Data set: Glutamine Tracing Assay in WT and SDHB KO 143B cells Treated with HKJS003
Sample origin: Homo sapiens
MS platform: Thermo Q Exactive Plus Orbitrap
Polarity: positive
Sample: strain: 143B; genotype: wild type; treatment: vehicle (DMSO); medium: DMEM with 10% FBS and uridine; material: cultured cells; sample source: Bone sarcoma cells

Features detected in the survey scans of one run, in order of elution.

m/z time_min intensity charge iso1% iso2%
312.178 9.42 1.5e5 - - -
228.037 9.42 1.1e5 - - -
274.990 9.42 9.1e4 - - -
310.188 9.42 6.7e4 - - -
87.045 9.42 5.6e4 - - -
93.045 9.42 5.5e4 - - -
302.131 9.42 5.0e4 - - -
264.146 9.42 5.0e4 - - -
198.017 9.42 4.8e4 - - -
127.123 9.42 3.8e4 - - -
204.134 9.44 3.5e5 - - -
234.077 9.44 3.4e5 - - -
146.165 9.44 2.2e5 - - -
303.178 9.44 1.3e5 - - -
158.986 9.44 1.2e5 - - -
176.069 9.44 9.0e4 - - -
129.139 9.44 6.0e4 - - -
160.097 9.44 4.8e4 - - -
172.146 9.44 4.0e4 - - -
200.201 9.44 3.8e4 - - -
289.162 9.46 2.5e5 - - -
157.989 9.46 2.1e5 - - -
330.073 9.46 2.0e5 - - -
128.954 9.46 1.8e5 - - -
199.015 9.46 1.3e5 - - -
261.156 9.46 1.1e5 - - -
253.008 9.46 9.2e4 - - -
225.173 9.46 8.7e4 - - -
178.059 9.46 7.9e4 - - -
122.007 9.46 6.3e4 - - -
688.200 9.46 4.9e4 - - -
391.284 9.46 4.7e4 - - -
236.165 9.46 4.2e4 - - -
163.098 9.46 4.0e4 - - -
211.169 9.46 3.8e4 - - -
155.082 9.46 3.7e4 - - -
183.113 9.46 3.4e4 - - -
118.091 9.49 4.9e4 - - -
231.134 9.49 3.9e4 - - -
214.099 9.49 3.4e4 - - -
